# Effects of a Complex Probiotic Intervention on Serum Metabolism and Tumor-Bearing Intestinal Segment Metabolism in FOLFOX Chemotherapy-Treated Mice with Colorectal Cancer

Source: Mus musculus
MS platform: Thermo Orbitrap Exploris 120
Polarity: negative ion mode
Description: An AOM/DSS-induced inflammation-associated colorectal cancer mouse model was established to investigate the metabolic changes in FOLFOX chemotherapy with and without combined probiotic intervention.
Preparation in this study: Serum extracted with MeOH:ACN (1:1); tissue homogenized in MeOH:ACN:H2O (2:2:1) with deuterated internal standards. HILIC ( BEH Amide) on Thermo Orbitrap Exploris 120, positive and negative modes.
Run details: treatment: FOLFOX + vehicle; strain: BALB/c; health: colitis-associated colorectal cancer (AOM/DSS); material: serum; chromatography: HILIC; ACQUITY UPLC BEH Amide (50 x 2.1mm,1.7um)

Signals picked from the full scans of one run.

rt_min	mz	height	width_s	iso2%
2.03	325.030	1.8e5	5	-
2.03	463.262	1.8e5	3	-
2.04	466.328	1.6e6	3	-
2.04	537.253	1.2e6	3	-
2.04	92.033	1.2e6	3	-
2.04	905.561	8.9e5	4	-
2.04	564.289	7.9e5	2	-
2.04	510.234	5.9e5	3	-
2.04	553.228	5.6e5	3	-
2.04	543.339	5.6e5	4	-
2.04	474.260	5.5e5	3	-
2.04	277.023	4.5e5	9	-
2.04	577.228	3.7e5	3	-
2.04	146.982	3.6e5	8	-
2.04	529.287	3.4e5	3	-
2.04	241.092	3.3e5	3	-
2.04	379.085	3.3e5	3	-
2.04	174.001	2.8e5	9	-
2.04	721.359	2.6e5	3	-
2.04	223.038	2.4e5	3	-
2.04	838.555	2.3e5	4	-
2.04	216.055	1.4e5	6	-
2.04	395.059	1.4e5	7	-
2.04	658.283	1.3e5	3	-
2.05	925.515	8.7e5	3	-
2.05	610.370	6.6e5	5	-
2.05	270.974	4.8e5	7	-
2.05	786.524	3.3e5	4	-
2.05	283.067	2.7e5	6	-
2.05	632.354	2.5e5	4	-
2.05	656.354	2.3e5	5	-
2.06	507.221	1.8e6	3	-
2.06	179.055	1.0e6	3	-
2.06	923.501	9.3e5	3	-
2.06	901.540	8.6e5	6	33
2.06	291.056	7.7e5	5	-
2.06	927.533	4.5e5	3	-
2.06	791.589	4.3e5	5	-
2.06	114.024	4.0e5	7	-
2.06	305.141	2.1e5	4	-
2.06	189.054	1.9e5	4	-
2.06	112.051	1.8e5	7	-
2.06	269.978	1.5e5	5	-
2.06	223.008	1.4e5	5	-
2.06	874.614	1.4e5	5	-
2.06	233.153	1.3e5	21	-
2.07	115.020	1.7e6	4	-
2.07	197.807	1.4e6	3	-
2.07	71.013	1.1e6	5	-
2.07	195.810	8.9e5	3	-
2.07	672.349	7.0e5	3	-
2.07	199.804	6.7e5	3	-
2.07	397.071	5.2e5	3	-
2.07	379.211	3.5e5	3	-
2.07	288.985	3.1e5	7	-
2.07	448.178	2.8e5	3	-
2.07	396.075	2.7e5	3	-
2.07	162.956	2.5e5	6	-
2.07	313.118	2.4e5	5	-
2.07	252.978	2.3e5	5	-
2.07	241.216	2.3e5	14	-
2.07	846.583	2.2e5	4	-
2.07	925.746	2.1e5	4	-
2.07	172.018	2.0e5	5	-
2.07	281.238	1.8e5	7	-
2.07	970.524	1.7e5	4	-
2.07	189.975	1.6e5	7	-
2.07	450.141	1.3e5	4	-
2.08	190.051	8.7e5	5	-
2.08	438.297	7.5e5	3	-
2.08	119.946	3.1e5	16	-
2.08	642.339	2.8e5	3	-
2.08	295.190	2.0e5	5	-
2.08	297.206	1.8e5	4	-
2.09	648.349	7.3e5	3	-
2.09	330.202	5.2e5	3	-
2.09	440.191	3.4e5	2	-
2.09	475.212	2.9e5	3	-
2.09	269.247	2.1e5	69	-
2.09	619.455	1.5e5	8	-
2.11	618.339	7.3e5	3	-
2.11	417.117	6.8e5	2	-
2.11	162.939	1.2e5	14	-
2.11	121.943	9.9e4	7	-
2.11	162.982	9.3e4	31	-
2.11	133.031	9.1e4	6	-
2.11	135.920	8.3e4	8	-
2.12	540.271	9.5e5	3	-
2.12	230.996	8.8e5	3	-
2.12	295.128	7.1e5	3	-
2.12	417.320	1.3e5	48	-
2.12	530.277	1.2e5	3	-
2.12	116.928	8.0e4	16	-
2.12	177.040	7.3e4	16	-
2.13	142.050	1.1e6	3	-
2.13	628.380	5.5e5	3	-
2.13	273.169	2.0e5	4	-
2.13	285.206	1.9e5	5	-
2.13	99.008	1.0e5	15	-
2.13	413.289	6.8e4	64	-
2.14	598.370	1.7e6	3	6
2.14	249.077	8.9e5	4	-
2.14	156.990	3.8e5	8	-
2.14	109.040	2.5e5	8	-
2.14	248.081	2.4e5	3	-
2.14	601.346	2.0e5	3	-
2.14	277.216	1.8e5	61	-
2.14	247.062	1.2e5	11	-
2.14	844.604	1.1e5	11	-
2.14	281.174	1.1e5	5	-
2.14	121.029	9.1e4	47	-
2.14	213.016	7.0e4	13	-
2.14	143.033	6.7e4	5	-
2.14	620.459	6.2e4	6	-
2.14	223.027	5.3e4	7	-
2.15	216.980	7.1e5	4	-
2.15	516.271	6.8e5	3	-
2.15	222.076	6.5e5	4	-
2.15	151.060	5.7e5	3	-
2.15	131.071	4.1e5	3	-
2.15	816.572	1.9e5	10	-
2.15	683.098	1.3e5	28	-
2.15	257.238	1.2e5	67	-
2.15	196.047	9.5e4	3	-
2.15	624.350	9.2e4	7	-
2.15	233.077	7.6e4	3	-
2.15	118.992	7.2e4	15	-
2.15	271.050	6.8e4	4	-
2.15	223.797	5.6e4	11	-
2.16	155.009	8.7e5	3	-
2.16	296.072	4.3e5	4	-
2.16	111.019	4.0e5	4	-
2.16	239.986	2.8e5	3	-
2.16	594.339	2.6e5	4	-
2.16	269.053	2.1e5	4	-
2.16	291.038	1.8e5	4	-
2.16	321.049	1.7e5	3	-
2.16	188.092	1.2e5	5	-
2.16	311.185	7.7e4	6	-
2.16	146.024	5.9e4	18	-
2.16	220.178	5.6e4	23	-
2.16	297.279	5.0e4	22	-
2.16	249.987	3.9e4	11	-
2.16	250.144	3.2e4	21	-
2.18	607.346	1.8e6	4	-
2.18	245.042	1.3e6	2	-
2.18	185.042	8.3e5	4	-
2.18	283.190	8.2e5	4	-
2.18	231.026	5.4e5	4	-
2.18	134.894	4.8e5	9	-
2.18	445.076	3.9e5	3	-
2.18	670.341	2.8e5	2	-
2.18	626.401	2.4e5	2	-
2.18	193.071	1.7e5	3	-
2.18	860.599	1.4e5	2	-
2.18	241.118	1.3e5	4	-
2.18	204.067	1.1e5	6	-
2.18	300.065	9.5e4	7	-
2.18	242.175	8.0e4	11	-
2.18	263.093	6.8e4	6	-
2.18	135.894	6.3e4	7	-
2.18	79.957	6.1e4	6	-
2.18	203.989	5.4e4	8	-
2.18	253.030	5.1e4	4	-
2.18	319.226	5.0e4	14	-
2.18	671.463	3.8e4	10	-
2.18	165.040	3.7e4	12	-
2.19	301.072	1.1e6	3	-
2.19	407.278	6.7e5	4	-
2.19	614.365	5.6e5	3	-
2.19	147.065	4.1e5	3	-
2.19	305.054	3.0e5	3	-
2.19	261.028	2.9e5	4	-
2.19	245.083	2.6e5	3	-
2.19	136.891	1.9e5	9	-
2.19	636.348	1.6e5	3	-
2.19	596.354	1.5e5	3	-
2.19	600.350	1.5e5	4	-
2.19	546.294	9.5e4	3	-
2.19	133.050	8.6e4	6	-
2.19	286.034	8.6e4	4	-
2.19	188.017	7.9e4	3	-
2.19	374.125	7.7e4	4	-
2.19	237.185	6.6e4	4	-
2.19	221.799	5.7e4	6	-
2.19	892.604	5.3e4	9	-
2.19	865.576	5.1e4	10	-
2.19	257.938	4.8e4	15	-
2.20	287.056	8.9e5	3	-
2.20	570.339	7.8e5	4	-
2.20	496.302	5.2e5	3	-
2.20	253.143	2.5e5	6	-
2.20	286.060	2.4e5	3	-
2.20	299.258	5.9e4	15	-
2.20	154.947	5.5e4	11	-
2.20	157.123	4.9e4	34	-
2.20	635.282	4.3e4	6	-
2.20	144.045	4.3e4	15	-
2.21	146.965	2.1e6	10	-
2.21	255.159	1.1e6	4	-
